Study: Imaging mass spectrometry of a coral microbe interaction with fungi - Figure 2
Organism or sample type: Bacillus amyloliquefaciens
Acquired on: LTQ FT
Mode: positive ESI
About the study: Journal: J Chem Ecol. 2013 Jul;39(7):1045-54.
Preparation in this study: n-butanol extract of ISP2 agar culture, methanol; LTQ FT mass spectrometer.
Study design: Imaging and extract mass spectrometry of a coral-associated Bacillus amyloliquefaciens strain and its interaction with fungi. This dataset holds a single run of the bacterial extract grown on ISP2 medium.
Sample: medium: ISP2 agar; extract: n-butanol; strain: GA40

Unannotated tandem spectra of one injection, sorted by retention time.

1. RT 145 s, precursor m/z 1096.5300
strong (>30%): 1079.5527 1078.5532 1077.5555 1068.5819 1067.6350 1066.7948
medium (5-30%): 1080.5662 1076.6172 1069.6602 1065.6744 1064.9725 1052.6067 1051.5979 1050.6125 1049.6547 985.5725 984.5623
weak (<5%): 1061.6160 1060.6331 1059.6350 1048.5836 1037.6034 1036.6066 1034.5342 1009.5680 1008.5984 983.5914 980.6119 967.5260 963.6448 953.5873 870.4952 811.3938

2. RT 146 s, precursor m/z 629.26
strong (>30%): 611.3336 610.3501 585.4004
medium (5-30%): 612.3794 601.3221 599.3158 597.3491 596.3917 593.3837 592.4566 586.4860 584.3903 583.4462 573.4497 569.2213 567.3976 557.3962 556.3660 555.2823 554.3082 539.3407 516.3047 515.3282 511.4414 509.3737 508.3840 498.2559 497.3965 482.3690 481.3424 467.2951 466.2769 465.2814 464.1556 449.3285 424.3261

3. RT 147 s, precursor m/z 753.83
strong (>30%): 735.3826 709.5066
medium (5-30%): 744.1625 736.3983 731.1121 725.4905 723.3898 722.2966 721.3505 718.3016 717.3258 710.5031 708.8525 707.5938 693.2922 691.4849 681.3371 679.3169 671.5523 670.4932 663.4681 661.4537 654.3528 640.3560 639.3895 633.4524 632.8351 622.3914 606.4358 591.4411 590.6290 544.3888 491.3698 459.9704
weak (<5%): 696.7773 682.4267

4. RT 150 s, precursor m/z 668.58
strong (>30%): 651.3729 650.3708 649.3933 624.4492
medium (5-30%): 652.4064 639.4125 637.3280 636.4431 635.4098 632.3900 631.4911 625.3998 623.4777 622.5958 614.3264 606.4977 605.4109 596.4073 594.3635 593.3524 569.3550 556.3577 555.3615 554.4076 549.3896 548.3510 547.3851 537.2251 536.2898 522.3959 521.3826 520.3298 506.3208 505.3670 370.2176 369.1913

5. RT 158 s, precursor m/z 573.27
strong (>30%): 555.3586 554.4630 529.3737
medium (5-30%): 563.5146 556.3704 545.5773 541.3399 537.3632 536.5759 530.4320 528.4937 527.4891 526.4446 517.2681 516.4418 513.3209 511.3167 510.3605 501.2801 499.3600 498.5195 485.4148 460.2959 459.2707 458.2754 455.3327 453.3457 442.2437 441.2341 426.2708 425.3137 424.2462 411.2867 410.3535 409.2672 408.2729

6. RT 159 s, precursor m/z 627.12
strong (>30%): 609.3439 608.4114 583.4512
medium (5-30%): 610.4214 595.3193 591.3903 590.4320 582.4814 581.3091 567.4509 565.4330 553.3781 552.3337 538.3672 537.4613 528.3419 514.3412 513.3988 512.6010 507.3354 506.2809 498.4147 496.3714 495.3086 480.2552 479.2744 465.2870 464.2634 462.2247 408.2844 407.3302 371.3160 370.2739 336.3948 303.2511 285.1949

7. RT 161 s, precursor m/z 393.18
strong (>30%): 245.1265
medium (5-30%): 375.1578 357.2096 347.2305 302.1525
weak (<5%): 376.2472 349.2281 337.1868 329.2048 309.2499 273.0955 258.2350 211.1478 130.9438

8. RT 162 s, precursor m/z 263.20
strong (>30%): 245.1007 217.1085 115.9131
medium (5-30%): 246.0789 235.0925 234.0141 227.0483 221.1105 220.1378 219.0927 207.1960 195.1262 166.1334 150.0503 149.0943 120.0781
weak (<5%): 249.1746 248.1295 247.1888 236.0890 233.0414 231.2702 218.1689 206.1861 203.2335 199.1311 197.1141 193.1367 191.0870 186.1257 177.0979 164.0964 159.1062 130.0577 118.9945 118.0369

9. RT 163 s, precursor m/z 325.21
strong (>30%): 279.1914 211.1236
medium (5-30%): 307.1684 269.2205
weak (<5%): 251.1512 223.1004 165.0737 96.9982

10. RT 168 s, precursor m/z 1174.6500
strong (>30%): 1156.6818 1155.6992 1130.4883 1129.5850
medium (5-30%): 1157.7123 1145.7731 1131.6385 1128.4460 1114.3634 1111.6932 1103.6470 1084.4823 1054.7632 1053.4481 1031.6793 1026.6631 1013.2672 1007.8220 1001.4744 990.5677 989.0476 985.7980 976.3289 974.4655 961.6525 950.5237 925.5164 921.3302 909.7274 874.4453 851.6610 823.4620 695.3792 669.4254 604.1776 502.5865

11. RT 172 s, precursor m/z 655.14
strong (>30%): 637.4022 636.4423 611.4359
medium (5-30%): 638.3702 627.5378 623.2454 619.4405 618.5741 612.5129 610.4305 609.4136 599.4917 597.3528 596.2902 593.3536 583.3526 582.3618 581.4352 580.3999 542.4186 541.2739 540.3232 535.4060 534.4338 524.3524 523.4092 508.2800 507.3301 506.4652 493.3364 492.2387 423.3264 421.7051 378.2825 371.2242 357.1841

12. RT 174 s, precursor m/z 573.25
strong (>30%): 555.3397 554.3284 529.4551
medium (5-30%): 556.3459 545.3751 541.3700 540.5192 537.2841 536.3151 530.4846 528.3770 527.4435 526.3634 517.3541 516.2692 511.3131 510.3311 499.3126 498.4056 473.3603 460.2734 459.3663 458.3532 455.3058 453.2971 442.3257 441.3336 440.5044 426.2922 425.2699 424.2777 411.2891 410.3284 409.2838 407.2821 385.2820

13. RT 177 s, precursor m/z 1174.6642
strong (>30%): 1157.4507 1156.5674 1115.4379 995.2944 990.5015
medium (5-30%): 1160.4407 1158.9143 1158.2776 1148.4730 1146.5920 1143.2958 1131.7294 1130.7903 1114.8053 1102.4856 1101.1735 1082.9100 1073.4166 1062.5408 1061.5797 1060.2955 1054.6710 1017.7920 1013.6573 1012.6609 989.5826 988.4120 912.5070 897.7924 870.5048 844.3923 839.0309 805.9055 728.6083 714.6807 649.0383

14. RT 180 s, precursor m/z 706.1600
strong (>30%): 688.3817 687.3746 662.3889 593.3910
medium (5-30%): 689.4323 678.3914 677.5198 674.4633 673.4492 670.3839 669.3024 663.4692 661.4962 660.6459 646.3606 644.4253 643.3990 634.4298 632.4170 631.3757 607.5085 606.4268 592.3728 591.3135 590.4138 586.3330 585.4345 575.3948 574.3944 559.3404 558.3740 544.3791 543.3774 542.3408 541.2680 525.4375

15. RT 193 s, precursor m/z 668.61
strong (>30%): 651.3767 650.4069 649.4115 624.4573
medium (5-30%): 652.4216 639.3696 637.3851 636.3203 633.3703 632.4055 625.4073 623.5065 614.3461 610.3636 607.4413 606.4152 605.4252 595.3600 594.3485 569.4036 556.4427 555.3857 554.3518 553.3163 549.3468 548.3698 538.3154 537.3107 536.4164 522.2985 521.3270 520.3326 507.3687 506.4010 371.1946 369.1711

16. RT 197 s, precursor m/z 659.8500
strong (>30%): 642.3580 641.3429 540.3634
medium (5-30%): 643.4591 632.4580 630.3878 628.3083 627.3342 624.3398 623.2351 616.4488 615.4255 614.4077 598.4806 597.4451 588.4520 586.5323 585.3917 560.4164 547.4169 546.3447 545.3590 541.4656 539.3592 529.3627 528.3744 516.5148 513.3301 512.3750 498.3346 497.3385 496.3788 494.3424 460.2878 398.4715 370.2060

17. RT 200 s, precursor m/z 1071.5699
strong (>30%): 1054.4969 1053.5542 1052.5106 1037.5331 548.6152 541.9714
medium (5-30%): 1043.6115 1042.5459 1041.5609 1040.5475 1036.5350 1035.5054 1034.4890 1027.5129 1026.5792 1025.4431 1020.6154 1019.4872 1010.5647 1009.5106 860.4196 829.5654 826.3707 825.3907 794.4623 666.4026 649.3779 549.4031 541.3323
weak (<5%): 1055.3358 1039.6176 1028.4980 950.5638 843.4847 827.4385 655.3346

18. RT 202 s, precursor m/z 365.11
strong (>30%): 347.1907 346.2795 305.1998 290.1647 203.1418
medium (5-30%): 337.2742 329.2345 321.1709 320.1790 319.2234 318.2152 291.1736 265.1841 251.1460 245.0937 236.1053 235.1404 220.1028 206.2116 184.8924 156.0859
weak (<5%): 348.2986 335.2042 333.2442 309.1625 300.2285 293.2130 292.1708 281.1665 275.1310 262.1448 250.1256 244.1284 221.1830 218.1416 217.1507

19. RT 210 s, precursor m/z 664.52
strong (>30%): 647.3542 646.3889 502.3560 501.3462 421.1242 365.1146
medium (5-30%): 648.4146 645.3950 637.4615 633.3921 632.1981 629.4050 628.3888 621.3510 620.3658 619.4160 605.3135 603.3885 591.2747 590.3427 589.2535 565.4409 564.3593 552.3271 551.3972 550.3646 545.4098 544.3189 543.4037 534.4754 533.3371 503.3514 422.1896 366.1590 347.1799 305.1238

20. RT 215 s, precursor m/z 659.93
strong (>30%): 642.3644 641.3704 616.3663 540.4017
medium (5-30%): 643.3820 632.4504 628.4100 627.4224 624.3815 623.3990 615.4238 614.4690 603.1620 600.4303 598.4015 597.4058 596.3794 586.4001 585.1991 561.5009 547.3805 546.4210 545.3601 544.3563 542.2808 539.3314 529.2798 528.2889 513.3596 512.3156 498.4001 497.3122 496.3558 495.2225 398.2215 370.3542

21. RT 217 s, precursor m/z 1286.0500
strong (>30%): 1268.6238 1267.5676 1257.5348 901.4774
medium (5-30%): 1266.7997 1258.5365 1233.7672 1225.2961 1212.9155 1206.2759 1202.8740 1173.5702 1169.0219 1150.2045 1145.7164 1123.0309 1105.4758 1081.4801 1066.8810 1045.4885 1031.7290 1026.7991 1024.6354 1007.5476 950.9553 932.3142 917.5220 898.3274 856.7059 853.2614 837.3019 803.3671 761.8439 753.7678 676.1901 554.4987

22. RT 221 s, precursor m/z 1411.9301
strong (>30%): 1393.7297 1392.5533 1382.1877 1375.6696 1367.7450 1366.3981 1350.5953 1339.4320 1330.1338 1312.9215 1296.7803 1256.5100 1238.4941 1042.5909 1041.5920 1027.6990 1013.5304 966.3180
medium (5-30%): 1383.0143 1311.0046 1301.3245 1273.6671 1240.9448 1178.5092 1159.7106 1082.7740 1078.0745 1067.9508 1044.4711 1014.7271 831.4198 803.2803 769.2676 709.5018 510.3627 475.5692

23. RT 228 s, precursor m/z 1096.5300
strong (>30%): 1079.5416 1078.6018 1077.7272 1068.5811 1067.6371 1066.7828
medium (5-30%): 1080.6332 1076.8483 1069.6475 1065.6340 1064.8352 1052.5731 1051.5709 1050.6570 1049.7479 985.5602 984.6055
weak (<5%): 1061.5800 1060.6981 1059.8597 1048.6105 1038.6133 1037.6063 1036.6125 1035.5822 1024.6654 1009.5490 1008.5670 986.5787 983.7179 981.5758 967.5360 963.5192 953.5704 870.5681 811.2957

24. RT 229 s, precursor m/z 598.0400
strong (>30%): 580.3364 579.3183 554.4115 478.3257
medium (5-30%): 588.6930 581.3196 570.4388 568.4816 566.3650 565.2214 562.3651 561.3546 553.3446 552.4697 542.3903 537.9100 536.3732 535.5245 524.3759 523.2662 485.4453 484.4693 483.3176 482.3143 477.3733 467.3154 466.3109 451.3482 450.2582 436.3589 435.2401 433.3038 432.4686 423.2781 374.2667 369.3889

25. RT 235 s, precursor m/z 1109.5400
strong (>30%): 1093.5273 1092.5553 1091.6057 1090.7966 1082.5914 1081.6266 1080.7509 1079.6512
medium (5-30%): 1089.7659 1078.8381 1077.6169 1065.5796 1064.6075 1063.6329 1062.6641 999.6664 998.6298
weak (<5%): 1074.5854 1066.5646 1061.8245 1051.6001 1050.5885 1048.5482 1038.7013 1023.6560 1022.5769 1006.5862 997.8076 996.6312 994.5549 981.4810 977.6241 967.6084 966.7758 884.4495 811.4332

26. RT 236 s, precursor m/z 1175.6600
strong (>30%): 1157.5990 1156.6761 1131.2389 1130.6086 995.3984 671.4376
medium (5-30%): 1158.6855 1148.8715 1146.7141 1141.5126 1139.8013 1138.3386 1131.8405 1129.4855 1115.4189 1113.3733 1111.4172 1109.3317 1101.4010 1059.5582 1058.4573 1055.8102 1047.2283 1045.6963 1027.5204 1012.1903 1004.8510 977.4427 975.6418 967.4044 896.3999 855.4235 851.4379 756.9028 704.1773 527.4465

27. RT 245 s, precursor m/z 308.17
strong (>30%): 290.1025 280.1308 264.2030 263.1459 262.1863 247.1581 211.0583 195.1906 194.1265
medium (5-30%): 292.2265 291.1881 281.2640 279.1485 272.1953 266.1645 265.1334 260.0766 252.2413 251.2622 237.1164 236.0740 235.2340 234.0837 221.2674 218.0415 210.0935 209.1473 208.1214 207.2447 206.1621 193.1569 188.0595 178.1779 165.0445 164.1288 159.1261

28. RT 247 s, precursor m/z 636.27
strong (>30%): 619.4309 618.3490 617.3452 592.4045
medium (5-30%): 608.3879 607.4099 604.3135 600.3374 599.2979 593.4376 591.4121 590.3237 581.3438 578.5051 576.3925 575.6035 574.5519 565.3362 564.3031 563.2898 562.3699 561.3921 537.4456 524.2926 523.3108 522.3353 521.3429 516.3339 515.3273 505.3162 504.3117 478.5606 474.3099 473.2882 455.4853 325.1933

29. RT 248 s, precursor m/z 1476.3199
strong (>30%): 1458.8256 1458.1636 1457.3763 1456.6470 1447.8511 1430.7423 1361.7516 678.4135
medium (5-30%): 1449.8269 1446.7655 1445.5601 1441.8243 1439.5232 1431.7390 1428.7407 1415.5830 1413.6038 1401.6570 1385.8475 1353.8511 1349.0594 1302.3138 1289.8812 1262.5084 1259.8060 1248.2469 1230.0432 1199.4600 1093.7321 1092.7655 1091.5656 1079.6505 990.7377 937.9484 828.6898 763.3356

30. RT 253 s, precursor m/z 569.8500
strong (>30%): 552.3226 551.3287 526.3569
medium (5-30%): 561.0659 553.3700 542.3876 538.3240 537.2446 534.3398 533.1964 525.3077 524.3928 514.2787 513.3189 510.4055 508.2816 507.1910 496.3145 495.3227 471.3199 467.4771 457.2928 456.3438 455.2693 454.3063 453.3116 450.2977 449.3536 439.3199 438.3241 423.3416 422.2926 408.3478 407.2888 405.2238 389.2784

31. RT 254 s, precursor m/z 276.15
strong (>30%): 258.0971 248.0740 230.1260
medium (5-30%): 259.1571 132.0091
weak (<5%): 189.0556 144.1062 86.0197

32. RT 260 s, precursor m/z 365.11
strong (>30%): 347.1595 305.2075 290.1211 203.0589
medium (5-30%): 346.1878 329.2717 321.2053 320.2064 319.2219 318.2076 291.1560 275.1998 251.1687 245.2138 236.1446 235.1660 220.0820 206.0897 185.0691 156.0699
weak (<5%): 348.2573 337.3055 336.2224 335.1571 333.1828 332.1904 309.1855 308.1617 292.1893 281.1537 277.2008 265.3099 262.1541 244.2068 218.0829 217.0976

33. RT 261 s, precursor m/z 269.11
strong (>30%): 136.9561 135.9742
medium (5-30%): 251.1228 223.1771 154.9978
weak (<5%): 233.1151 169.0450 167.0335

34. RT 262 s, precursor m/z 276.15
strong (>30%): 258.0644 248.0425 230.1346
medium (5-30%): 143.9997 132.0182
weak (<5%): 259.1259 189.0180 86.0592

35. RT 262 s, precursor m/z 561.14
strong (>30%): 543.2802 542.3000
medium (5-30%): 552.6960 544.2393 533.3619 529.3766 528.3418 525.2909 524.3811 517.3721 516.3885 515.4802 514.5156 505.4081 504.4963 501.2902 499.3602 497.3129 489.4658 487.2864 486.2485 471.2717 457.2729 448.2834 447.3007 446.3196 441.2817 440.2397 430.2957 429.2495 414.2978 413.2859 399.2357 398.2177 396.2545 395.3353

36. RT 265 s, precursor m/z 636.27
strong (>30%): 619.3188 618.3414 617.3129 592.4151
medium (5-30%): 626.6226 608.5612 607.3368 605.4418 604.3943 600.3335 599.4071 593.4796 591.3367 582.2595 578.3447 576.4907 575.4109 574.4470 562.4747 561.4236 546.2609 538.3842 537.4028 536.4854 524.4084 523.3803 522.2428 521.2453 520.3098 516.3140 515.2166 505.3452 489.3647 474.3784 473.2708 325.0690

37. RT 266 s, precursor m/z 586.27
strong (>30%): 568.3365 567.2885 542.3834
medium (5-30%): 577.4824 569.3403 556.3240 554.3370 550.4054 549.2441 543.2538 541.3984 540.4694 530.3272 529.2605 526.3970 525.4408 524.4088 513.3726 512.4013 511.4970 487.3500 473.2777 472.2465 471.2942 469.2812 466.3289 465.2661 455.3180 454.3551 439.3688 438.2556 437.3435 424.3198 423.1993 421.3355 301.1021

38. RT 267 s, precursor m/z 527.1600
strong (>30%): 509.2368 467.2912 365.2199 347.0961
medium (5-30%): 518.5982 517.5520 508.2527 482.3877 423.2169
weak (<5%): 519.3947 510.5144 498.3985 497.4107 494.3795 483.3080 481.2701 480.3311 470.2495 453.4148 452.3738 427.2232 426.0674 414.3219 413.3420 412.4294 411.2232 407.2710 406.3383 396.2671 380.3766 379.3194 378.2315 377.2202 305.1529 203.1990 185.0515

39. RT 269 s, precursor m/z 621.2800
strong (>30%): 603.3519 602.3859 577.3494
medium (5-30%): 611.7043 604.3384 593.4814 589.3679 588.3811 585.3303 584.3156 578.4514 576.3770 575.4875 574.5072 561.1851 559.3652 548.3673 547.3339 546.4006 529.4075 508.3308 507.3730 506.3343 501.3077 500.3498 493.3130 490.2847 489.3098 459.2881 458.3302 457.3130 456.2981 455.3596 440.2466 398.2980 396.3171

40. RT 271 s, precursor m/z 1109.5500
strong (>30%): 1092.5735 1091.5973 1082.6345 1081.5902 1080.5963 1079.6473
medium (5-30%): 1093.5421 1090.6096 1089.7255 1078.8005 1065.5870 1064.6403 1063.7827 1062.6346 998.6144
weak (<5%): 1077.8665 1075.5862 1074.5621 1073.5924 1066.6237 1061.7776 1051.6018 1050.5525 1048.6238 1023.5482 1022.6443 999.5576 997.8087 981.5389 977.5535 967.5161 884.4832 811.3000
